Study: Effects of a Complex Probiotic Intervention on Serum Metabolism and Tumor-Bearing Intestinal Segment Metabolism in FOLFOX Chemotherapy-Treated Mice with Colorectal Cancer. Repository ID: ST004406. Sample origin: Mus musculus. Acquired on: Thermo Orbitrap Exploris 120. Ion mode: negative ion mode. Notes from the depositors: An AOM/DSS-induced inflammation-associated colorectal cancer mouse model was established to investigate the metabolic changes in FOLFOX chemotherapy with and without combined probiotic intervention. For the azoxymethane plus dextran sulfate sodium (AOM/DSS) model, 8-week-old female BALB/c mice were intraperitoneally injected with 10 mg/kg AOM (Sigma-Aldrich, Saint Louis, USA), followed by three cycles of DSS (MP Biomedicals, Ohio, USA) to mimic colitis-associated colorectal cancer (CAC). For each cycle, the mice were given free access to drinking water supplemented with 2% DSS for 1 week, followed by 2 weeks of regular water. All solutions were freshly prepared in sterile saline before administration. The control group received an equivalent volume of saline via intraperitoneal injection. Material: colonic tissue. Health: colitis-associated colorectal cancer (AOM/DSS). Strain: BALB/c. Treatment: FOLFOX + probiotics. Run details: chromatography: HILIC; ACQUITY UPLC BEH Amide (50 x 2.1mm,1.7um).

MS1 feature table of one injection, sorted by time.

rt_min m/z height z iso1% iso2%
4.15 313.989 2.0e5 - - -
4.15 326.988 1.7e5 - - -
4.15 329.029 1.7e5 - - -
4.16 362.049 1.3e6 1 10 -
4.16 236.023 6.5e5 1 11 -
4.16 281.978 1.5e5 - - -
4.17 218.030 6.7e5 - - -
4.17 306.075 5.0e5 - - -
4.17 236.987 4.6e5 - - -
4.17 359.063 3.6e5 - - -
4.17 226.011 2.4e5 - - -
4.17 382.051 2.3e5 - - -
4.17 259.140 2.2e5 - - -
4.17 174.040 2.0e5 - - -
4.17 530.067 1.7e5 - - -
4.17 435.047 1.6e5 - - -
4.17 361.066 1.6e5 - - -
4.17 567.100 1.5e5 - - -
4.18 445.052 1.2e6 - - -
4.18 175.024 4.3e5 - - -
4.18 302.146 3.3e5 - - -
4.18 147.029 2.9e5 - - -
4.18 243.038 1.8e5 - - -
4.18 467.033 1.5e5 - - -
4.18 306.049 1.4e5 - - -
4.20 354.060 1.6e6 1 11 -
4.20 652.079 1.2e6 1 23 -
4.20 446.070 1.1e6 - - -
4.20 244.022 5.4e5 - - -
4.20 325.536 5.3e5 - - -
4.20 674.062 2.9e5 - - -
4.20 396.053 2.8e5 - - -
4.20 476.092 2.6e5 1 18 -
4.20 426.160 1.6e5 - - -
4.20 376.042 1.5e5 - - -
4.21 369.020 4.7e5 1 13 -
4.21 243.027 2.9e5 - - -
4.21 293.044 2.4e5 - - -
4.21 250.038 1.6e5 - - -
4.22 204.014 8.5e5 - - -
